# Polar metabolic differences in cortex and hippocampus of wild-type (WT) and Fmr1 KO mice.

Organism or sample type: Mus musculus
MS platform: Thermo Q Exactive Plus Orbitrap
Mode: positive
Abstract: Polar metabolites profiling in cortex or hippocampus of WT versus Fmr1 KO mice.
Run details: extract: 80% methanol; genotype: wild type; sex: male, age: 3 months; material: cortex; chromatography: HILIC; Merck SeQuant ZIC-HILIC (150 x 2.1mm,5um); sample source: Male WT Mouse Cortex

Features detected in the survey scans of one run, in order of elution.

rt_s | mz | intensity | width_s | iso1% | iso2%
118 | 181.122 | 1.3e5 | 27 | - | -
118 | 163.075 | 1.1e5 | 32 | - | -
118 | 239.128 | 1.1e5 | 29 | - | -
118 | 71.770 | 1.0e5 | 9 | - | -
118 | 813.686 | 9.6e4 | 48 | - | -
118 | 131.070 | 8.3e4 | 13 | - | -
118 | 206.154 | 8.1e4 | 10 | - | -
119 | 343.295 | 3.4e5 | 14 | - | -
119 | 95.086 | 3.1e5 | 27 | - | -
119 | 305.152 | 2.9e5 | 7 | - | -
119 | 684.273 | 2.9e5 | 10 | 39 | -
119 | 198.185 | 2.3e5 | 14 | - | -
119 | 183.102 | 2.3e5 | 17 | - | -
119 | 180.175 | 2.2e5 | 7 | - | -
119 | 193.122 | 2.1e5 | 27 | - | -
119 | 109.065 | 1.7e5 | 23 | - | -
119 | 208.170 | 1.6e5 | 7 | - | -
119 | 155.107 | 1.6e5 | 23 | - | -
119 | 209.154 | 1.5e5 | 25 | - | -
119 | 371.227 | 1.4e5 | 10 | - | -
119 | 698.288 | 1.3e5 | 7 | - | -
119 | 83.050 | 1.1e5 | 46 | - | -
119 | 163.148 | 1.1e5 | 20 | - | -
119 | 159.117 | 9.0e4 | 22 | - | -
119 | 181.159 | 9.0e4 | 14 | - | -
119 | 125.060 | 8.4e4 | 30 | - | -
119 | 309.062 | 7.9e4 | 6 | - | -
119 | 214.099 | 6.5e4 | 12 | - | -
121 | 223.154 | 4.3e5 | 9 | - | -
121 | 156.138 | 3.7e5 | 10 | - | -
121 | 530.529 | 2.5e5 | 26 | - | -
121 | 279.170 | 2.3e5 | 10 | - | -
121 | 132.102 | 1.8e5 | 13 | - | -
121 | 314.217 | 1.7e5 | 9 | - | -
121 | 81.070 | 1.6e5 | 26 | - | -
121 | 297.191 | 1.5e5 | 7 | - | -
121 | 265.143 | 1.2e5 | 19 | - | -
121 | 247.133 | 8.6e4 | 20 | - | -
121 | 227.164 | 8.3e4 | 14 | - | -
121 | 132.089 | 6.6e4 | 12 | - | -
121 | 416.373 | 6.3e4 | 9 | - | -
122 | 327.201 | 4.7e5 | 9 | - | -
122 | 353.232 | 3.4e5 | 9 | - | -
122 | 245.186 | 2.5e5 | 7 | - | -
122 | 559.139 | 2.5e5 | 7 | - | -
122 | 465.120 | 2.1e5 | 10 | - | -
122 | 526.258 | 2.0e5 | 9 | - | -
122 | 197.117 | 2.0e5 | 9 | - | -
122 | 105.070 | 1.9e5 | 27 | - | -
122 | 133.101 | 1.9e5 | 27 | - | -
122 | 172.112 | 1.9e5 | 6 | - | -
122 | 316.248 | 1.4e5 | 14 | - | -
122 | 257.138 | 8.4e4 | 12 | - | -
122 | 174.149 | 8.1e4 | 12 | - | -
122 | 400.244 | 6.6e4 | 16 | - | -
124 | 212.164 | 5.7e5 | 6 | - | -
124 | 215.128 | 2.0e5 | 10 | - | -
124 | 107.086 | 2.0e5 | 27 | - | -
124 | 230.175 | 1.6e5 | 7 | - | -
124 | 287.141 | 1.5e5 | 9 | - | -
124 | 223.133 | 1.5e5 | 22 | - | -
124 | 213.112 | 1.5e5 | 16 | - | -
124 | 249.148 | 1.5e5 | 22 | - | -
124 | 191.107 | 1.3e5 | 23 | - | -
124 | 259.154 | 1.2e5 | 6 | - | -
124 | 221.117 | 1.1e5 | 23 | - | -
124 | 213.148 | 1.0e5 | 25 | - | -
124 | 150.058 | 1.0e5 | 7 | - | -
124 | 117.070 | 1.0e5 | 26 | - | -
124 | 243.123 | 1.0e5 | 16 | - | -
124 | 184.170 | 8.9e4 | 7 | - | -
124 | 263.081 | 8.6e4 | 10 | - | -
124 | 231.138 | 8.0e4 | 16 | - | -
124 | 244.154 | 7.3e4 | 9 | - | -
125 | 231.170 | 6.3e5 | 7 | - | -
125 | 566.551 | 6.0e5 | 9 | 40 | -
125 | 245.138 | 5.7e5 | 7 | - | -
125 | 402.233 | 4.4e5 | 4 | - | -
125 | 227.128 | 4.2e5 | 7 | - | -
125 | 116.071 | 4.0e5 | 46 | - | -
125 | 198.149 | 3.9e5 | 4 | - | -
125 | 209.138 | 3.7e5 | 9 | - | -
125 | 256.175 | 3.6e5 | 6 | - | -
125 | 275.106 | 3.6e5 | 6 | - | -
125 | 316.103 | 3.3e5 | 9 | - | -
125 | 358.207 | 2.9e5 | 6 | - | -
125 | 118.065 | 2.9e5 | 30 | - | -
125 | 467.136 | 2.9e5 | 6 | - | -
125 | 318.181 | 2.8e5 | 12 | - | -
125 | 256.081 | 2.7e5 | 9 | - | -
125 | 369.351 | 2.7e5 | 9 | - | -
125 | 583.198 | 2.6e5 | 9 | - | -
125 | 167.107 | 2.5e5 | 25 | - | -
125 | 197.044 | 2.4e5 | 7 | - | -
125 | 133.086 | 2.4e5 | 10 | - | -
125 | 151.039 | 2.3e5 | 9 | - | -
125 | 288.217 | 2.3e5 | 7 | - | -
125 | 397.094 | 2.3e5 | 4 | - | -
125 | 275.142 | 2.0e5 | 4 | - | -
125 | 264.268 | 2.0e5 | 12 | - | -
